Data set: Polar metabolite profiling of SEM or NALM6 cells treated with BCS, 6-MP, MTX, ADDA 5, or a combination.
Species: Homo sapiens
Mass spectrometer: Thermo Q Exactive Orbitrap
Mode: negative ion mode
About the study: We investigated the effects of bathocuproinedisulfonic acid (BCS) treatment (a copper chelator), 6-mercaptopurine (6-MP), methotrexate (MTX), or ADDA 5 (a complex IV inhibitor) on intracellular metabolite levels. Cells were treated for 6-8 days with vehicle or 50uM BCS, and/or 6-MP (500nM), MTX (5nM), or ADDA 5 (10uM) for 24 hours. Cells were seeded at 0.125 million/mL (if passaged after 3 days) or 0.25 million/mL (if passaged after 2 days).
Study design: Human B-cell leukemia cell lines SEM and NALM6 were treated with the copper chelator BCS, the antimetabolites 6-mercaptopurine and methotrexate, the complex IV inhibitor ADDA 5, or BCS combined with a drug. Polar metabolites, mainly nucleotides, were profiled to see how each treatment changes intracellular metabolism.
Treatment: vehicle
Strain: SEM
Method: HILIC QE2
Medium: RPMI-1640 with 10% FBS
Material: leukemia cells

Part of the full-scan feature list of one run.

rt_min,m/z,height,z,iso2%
8.05,119.036,3.0e5,-,-
8.05,295.040,3.0e5,-,-
8.05,118.043,3.0e5,-,-
8.05,159.069,2.9e5,-,-
8.05,82.030,2.9e5,-,-
8.05,121.031,2.8e5,-,-
8.05,153.068,2.8e5,-,-
8.05,133.042,2.8e5,-,-
8.05,228.997,2.8e5,-,-
8.05,163.064,2.7e5,-,-
8.05,301.011,2.6e5,-,-
8.05,256.974,2.5e5,-,-
8.05,362.084,2.5e5,-,-
8.05,133.053,2.4e5,-,-
8.05,128.000,2.4e5,-,-
8.05,225.997,2.3e5,-,-
8.05,161.010,2.2e5,-,-
8.05,319.078,2.1e5,-,-
8.05,255.063,2.1e5,-,-
8.05,242.177,2.0e5,-,-
8.05,365.975,2.0e5,-,-
8.05,150.069,2.0e5,-,-
8.05,278.013,1.9e5,-,-
8.05,222.063,1.9e5,-,-
8.05,172.959,1.8e5,-,-
8.05,232.047,1.8e5,-,-
8.05,218.031,1.8e5,-,-
8.05,234.970,1.8e5,-,-
8.05,244.008,1.6e5,-,-
8.05,288.975,1.6e5,-,-
8.05,322.980,1.5e5,-,-
8.05,247.094,1.4e5,-,-
8.05,229.047,1.4e5,-,-
8.05,192.041,1.3e5,-,-
8.05,123.021,1.3e5,-,-
8.05,161.037,1.3e5,-,-
8.08,83.025,5.8e5,-,-
8.08,106.042,5.3e5,-,-
8.08,170.996,4.6e5,-,-
8.08,94.996,2.0e5,-,-
8.08,81.046,2.0e5,-,-
8.08,189.022,1.8e5,-,-
8.09,277.995,2.2e5,-,-
8.10,109.042,9.0e5,-,-
8.12,257.996,4.3e5,-,-
8.12,229.959,3.2e5,-,-
8.12,352.971,2.8e5,-,-
8.12,111.021,1.9e5,-,-
8.12,257.963,1.8e5,-,-
8.14,291.053,8.0e5,-,-
8.14,337.048,7.9e5,1,-
8.14,335.064,1.9e5,-,-
8.15,212.076,8.9e5,-,-
8.15,791.944,7.3e5,-,-
8.15,792.938,5.9e5,-,-
8.15,255.233,5.6e5,1,-
8.15,320.063,4.3e5,1,-
8.15,283.264,4.1e5,1,-
8.15,143.109,1.8e5,-,-
8.15,258.023,1.8e5,-,-
8.15,219.176,1.6e5,-,-
8.15,98.743,1.3e5,-,-
8.15,166.055,1.3e5,-,-
8.17,446.991,3.5e5,-,-
8.19,394.987,3.9e5,-,-
8.20,327.057,2.2e6,-,-
8.20,336.061,1.7e6,-,-
8.20,369.014,1.3e6,-,-
8.20,195.052,7.2e5,-,-
8.20,355.052,6.2e5,-,-
8.20,365.084,4.4e5,-,-
8.20,291.083,3.9e5,-,-
8.20,246.062,2.4e5,-,-
8.20,393.080,1.5e5,-,-
8.22,245.044,1.9e6,-,-
8.22,320.998,1.0e6,-,-
8.22,263.058,8.8e5,-,-
8.22,349.039,8.7e5,-,-
8.22,316.991,6.7e5,-,-
8.22,341.975,4.6e5,-,-
8.22,291.072,4.3e5,-,-
8.22,365.054,3.3e5,-,-
8.22,349.014,3.0e5,-,-
8.22,353.009,2.9e5,-,-
8.22,371.029,2.4e5,-,-
8.22,515.035,2.3e5,-,-
8.22,305.024,2.2e5,-,-
8.25,228.013,9.8e5,1,32
8.25,275.979,9.3e5,-,-
8.25,232.974,4.6e5,-,-
8.25,227.005,3.1e5,-,-
8.25,380.986,3.1e5,-,-
8.25,352.971,2.3e5,-,-
8.29,336.062,1.4e6,-,-
8.29,339.074,1.2e6,1,-
8.29,316.991,1.2e6,1,-
8.29,366.997,7.5e5,-,-
8.29,487.040,4.5e5,-,-
8.29,338.077,3.1e5,-,-
8.29,641.017,2.3e5,-,-
8.29,343.034,1.9e5,-,-
8.29,322.002,1.8e5,-,-
8.29,353.019,1.5e5,-,-
8.29,345.075,1.5e5,-,-
8.29,307.033,1.4e5,-,-
8.30,329.073,4.6e5,-,-
8.32,195.052,6.3e5,-,-
8.32,212.076,4.9e5,-,-
8.32,185.970,3.4e5,-,-
8.32,211.002,2.9e5,-,-
8.32,351.055,2.0e5,-,-
8.32,246.047,1.7e5,-,-
8.32,376.050,1.6e5,-,-
8.32,157.124,1.6e5,-,-
8.34,320.998,1.9e6,-,-
8.34,308.067,1.7e6,-,-
8.34,341.018,1.5e6,1,-
8.34,263.058,1.2e6,1,-
8.34,313.023,1.1e6,1,-
8.34,349.039,9.6e5,-,-
8.34,291.083,6.6e5,1,-
8.34,335.017,5.5e5,-,-
8.34,321.045,5.3e5,-,-
8.34,255.233,4.9e5,-,-
8.34,323.008,4.5e5,-,-
8.34,459.045,3.3e5,-,-
8.34,283.264,3.1e5,-,-
8.34,295.013,2.7e5,-,-
8.34,262.062,2.6e5,-,-
8.34,418.996,2.3e5,-,-
8.34,664.119,2.3e5,-,-
8.34,293.050,2.1e5,-,-
8.34,293.069,1.8e5,-,-
8.34,322.994,1.7e5,-,-
8.34,366.971,1.3e5,-,-
8.35,124.000,4.4e5,-,-
8.37,137.035,2.1e6,-,-
8.37,138.987,1.6e6,-,-
8.37,195.812,1.4e6,-,-
8.37,229.987,1.4e6,-,-
8.37,160.993,1.3e6,-,-
8.37,226.997,1.3e6,-,-
8.37,169.993,8.8e5,-,-
8.37,199.806,8.0e5,-,-
8.37,138.003,7.0e5,-,-
8.37,206.031,6.0e5,-,-
8.37,291.053,5.4e5,1,-
8.37,355.052,5.4e5,-,-
8.37,181.993,4.7e5,-,-
8.37,245.971,4.3e5,-,-
8.37,162.042,4.2e5,-,-
8.37,110.992,3.7e5,-,-
8.37,228.993,3.0e5,-,-
8.37,189.041,2.9e5,-,-
8.37,234.062,2.6e5,-,-
8.37,200.021,1.9e5,-,-
8.37,123.016,1.7e5,-,-
8.37,121.000,1.3e5,-,-
8.40,185.010,3.0e5,-,-
8.40,664.119,2.5e5,-,-
8.40,277.037,2.2e5,-,-
8.40,376.050,2.0e5,-,-
8.40,315.034,2.0e5,-,-
8.40,153.020,1.9e5,-,-
8.40,307.067,1.9e5,-,-
8.40,273.073,1.8e5,-,-
8.40,382.966,1.8e5,-,-
8.40,342.980,1.7e5,-,-
8.40,290.057,1.7e5,-,-
8.40,273.062,1.5e5,-,-
8.40,379.088,1.5e5,-,-
8.40,124.989,1.4e5,-,-
8.40,247.027,1.4e5,-,-
8.44,357.058,1.8e5,-,-
8.44,352.058,1.5e5,-,-
8.45,260.992,7.2e5,-,-
8.46,331.029,1.8e5,-,-
8.46,352.070,1.4e5,-,-
8.47,334.058,2.2e5,-,-
8.49,143.000,1.9e6,-,-
8.49,316.067,1.4e6,-,-
8.49,351.038,1.3e6,1,-
8.49,226.997,1.1e6,-,-
8.49,175.026,1.0e6,-,-
8.49,235.046,1.0e6,-,-
8.49,288.041,9.8e5,-,-
8.49,249.025,9.1e5,1,-
8.49,323.043,9.0e5,-,-
8.49,353.054,8.5e5,-,-
8.49,277.057,8.5e5,-,-
8.49,323.062,8.4e5,1,-
8.49,127.005,8.2e5,-,-
8.49,262.057,7.8e5,-,-
8.49,381.048,7.4e5,-,-
8.49,128.037,7.3e5,-,-
8.49,313.017,7.2e5,-,-
8.49,229.977,7.0e5,-,-
8.49,348.057,6.7e5,1,44
8.49,154.015,6.6e5,-,-
8.49,174.042,6.4e5,-,-
8.49,261.061,6.2e5,-,-
8.49,281.051,5.7e5,-,-
8.49,228.994,5.6e5,-,-
8.49,263.041,5.4e5,-,-
8.49,319.048,5.3e5,-,-
8.49,286.057,4.8e5,-,-
8.49,230.067,4.2e5,-,-
8.49,168.013,3.9e5,-,-
8.49,226.013,3.8e5,-,-
8.49,333.028,3.7e5,-,-
8.49,362.054,3.6e5,-,-
8.49,409.099,3.5e5,-,-
8.49,355.052,3.4e5,-,-
8.49,375.998,3.2e5,-,-
8.49,380.064,3.1e5,-,-
8.49,222.992,3.0e5,-,-
8.49,378.049,3.0e5,-,-
8.49,350.042,3.0e5,-,-
8.49,283.264,2.9e5,-,-
8.49,305.016,2.6e5,-,-
8.49,322.047,2.6e5,-,-
8.49,358.040,2.6e5,-,-
8.49,259.046,2.5e5,-,-
8.49,353.072,2.5e5,-,-
8.49,344.043,2.4e5,-,-
8.49,283.987,2.3e5,-,-
8.49,292.067,2.2e5,-,-
8.49,259.057,2.1e5,-,-
8.49,401.057,2.1e5,-,-
8.49,389.053,2.0e5,-,-
8.49,407.063,2.0e5,-,-
8.49,380.052,1.9e5,-,-
8.49,304.068,1.9e5,-,-
8.49,245.030,1.9e5,-,-
8.49,405.068,1.9e5,-,-
8.49,276.073,1.9e5,-,-
8.49,335.060,1.9e5,-,-
8.49,229.035,1.8e5,-,-
8.49,426.937,1.8e5,-,-
8.49,367.988,1.7e5,-,-
8.49,347.043,1.7e5,-,-
8.49,379.069,1.7e5,-,-
8.49,378.997,1.6e5,-,-
8.49,449.075,1.6e5,-,-
8.49,347.062,1.6e5,-,-
8.49,423.059,1.6e5,-,-
8.49,303.036,1.5e5,-,-
8.49,361.058,1.5e5,-,-
8.49,383.064,1.5e5,-,-
8.49,307.034,1.5e5,-,-
8.49,331.067,1.5e5,-,-
8.49,284.268,1.4e5,-,-
8.49,427.053,1.4e5,-,-
8.49,371.047,1.4e5,-,-
8.49,375.038,1.4e5,-,-
8.49,366.971,1.4e5,-,-
8.49,377.073,1.4e5,-,-
8.49,232.046,1.3e5,-,-
8.49,310.998,1.3e5,-,-
8.49,305.032,1.3e5,-,-
8.49,406.069,1.3e5,-,-
8.49,255.062,1.3e5,-,-
8.51,362.042,1.1e6,-,-
8.51,344.031,8.3e5,-,-
8.51,298.025,6.9e5,-,-
8.51,316.036,5.2e5,-,-
8.51,383.047,4.2e5,-,-
8.51,346.031,2.9e5,-,-
8.51,390.049,2.9e5,-,-
8.51,302.052,2.3e5,-,-
8.51,315.017,1.5e5,-,-
8.51,297.006,1.4e5,-,-
8.57,283.026,1.5e5,-,-
8.61,586.993,2.3e5,-,-
8.62,182.010,2.2e6,-,-
8.62,379.033,2.0e6,-,-
8.62,320.063,1.4e6,-,-
8.62,226.997,1.2e6,-,-
8.62,409.043,1.1e6,-,-
8.62,247.046,9.8e5,-,-
8.62,309.046,8.0e5,-,-
8.62,277.057,6.4e5,-,-
8.62,261.062,4.9e5,-,-
8.62,406.044,4.5e5,-,-
8.62,229.977,4.3e5,-,-
8.62,301.037,4.1e5,-,-
8.62,378.037,4.1e5,-,-
8.62,281.028,3.8e5,-,-
8.62,321.047,3.8e5,-,-
8.62,405.068,3.2e5,-,-
8.62,515.089,3.0e5,-,-
8.62,293.051,3.0e5,-,-
8.62,373.078,2.7e5,-,-
8.62,226.013,2.6e5,-,-
8.62,281.051,2.6e5,-,-
8.62,371.047,2.3e5,-,-
8.62,343.029,2.3e5,-,-
8.62,318.083,2.3e5,-,-
8.62,361.022,2.1e5,-,-
8.62,348.057,2.1e5,-,-
8.62,405.029,2.1e5,-,-
8.62,230.067,2.0e5,-,-
8.62,355.052,2.0e5,-,-
8.62,273.073,2.0e5,-,-
8.62,289.029,1.9e5,-,-
8.62,408.060,1.9e5,-,-
8.62,315.033,1.8e5,-,-
8.62,405.048,1.8e5,-,-
8.62,422.003,1.8e5,-,-
8.62,292.067,1.8e5,-,-
8.62,304.068,1.7e5,-,-
8.62,322.006,1.6e5,-,-
8.62,398.058,1.6e5,-,-
8.62,290.088,1.5e5,-,-
8.62,249.062,1.5e5,-,-
8.62,377.017,1.5e5,-,-
8.62,365.009,1.5e5,-,-
8.62,251.017,1.5e5,-,-
8.62,512.088,1.5e5,-,-
8.62,305.015,1.5e5,-,-
8.62,322.980,1.4e5,-,-
8.62,273.061,1.3e5,-,-
8.62,253.057,1.3e5,-,-
8.62,237.062,1.3e5,-,-
8.64,506.981,3.7e5,-,-
8.64,297.023,2.9e5,-,-
8.64,401.065,2.7e5,-,-
8.64,408.047,2.5e5,-,-
8.64,275.041,2.2e5,-,-
8.64,484.019,2.1e5,-,-
8.64,423.059,1.9e5,-,-
8.64,407.063,1.9e5,-,-
8.64,397.043,1.9e5,-,-
8.64,396.971,1.5e5,-,-
8.67,147.021,1.9e6,-,-
8.67,291.035,1.1e6,-,-
8.69,197.809,1.8e6,-,-
8.69,195.812,1.3e6,-,-
8.69,199.806,1.0e6,-,-
8.69,160.843,4.2e5,-,-
8.69,283.264,3.7e5,-,-
8.69,307.989,3.3e5,-,-
8.69,275.013,3.1e5,1,-
8.69,269.879,2.4e5,-,-
8.69,308.981,2.3e5,-,-
8.69,405.068,2.1e5,-,-
8.69,276.987,2.0e5,-,-
8.69,304.067,1.7e5,-,-
8.69,271.876,1.7e5,-,-
8.69,264.073,1.3e5,-,-
8.71,257.981,1.3e6,1,-
8.72,323.062,1.3e6,1,-
8.72,331.072,1.1e6,-,-
8.72,305.052,9.8e5,-,-
8.72,231.052,9.5e5,1,-
8.72,245.039,8.1e5,1,7
8.72,228.994,7.9e5,-,-
8.72,423.090,6.9e5,1,8
8.72,309.046,6.6e5,-,-
8.72,255.233,5.7e5,-,-
8.72,234.062,4.8e5,-,-
8.72,261.062,4.8e5,1,14
8.72,242.080,4.5e5,-,-
8.72,226.013,3.9e5,-,-
8.72,235.046,3.9e5,-,-
8.72,308.099,3.4e5,-,-
8.72,348.057,3.0e5,1,-
8.72,375.086,2.8e5,-,-
8.72,393.079,2.3e5,-,-
8.72,395.083,2.2e5,-,-
8.72,281.051,2.1e5,-,-
8.72,289.029,2.1e5,-,-
8.72,276.072,1.9e5,-,-
8.72,244.046,1.8e5,-,-
8.72,292.073,1.7e5,-,-
8.72,228.000,1.5e5,-,-
8.72,295.067,1.4e5,-,-
8.72,230.067,1.4e5,-,-
8.72,407.064,1.4e5,-,-
8.72,546.958,1.3e5,-,-
8.72,432.061,1.3e5,-,-
8.77,80.965,1.1e6,-,-
8.77,318.096,1.9e5,-,-
8.77,237.062,1.8e5,-,-
8.79,226.997,2.0e6,-,-
8.79,311.062,1.9e6,1,-
8.79,337.042,1.6e6,-,-
8.79,307.031,3.8e5,-,-
8.79,233.067,3.6e5,-,-
8.79,229.977,3.1e5,-,-
8.79,357.067,3.0e5,-,-
8.79,325.041,2.7e5,-,-
8.79,371.046,2.6e5,-,-
8.79,319.031,1.6e5,-,-
8.79,401.056,1.5e5,-,-
8.86,231.063,1.1e6,1,-
8.86,439.149,4.7e5,1,-
8.86,353.070,4.6e5,1,-
8.86,256.096,3.8e5,-,-
8.86,284.041,2.9e5,-,-
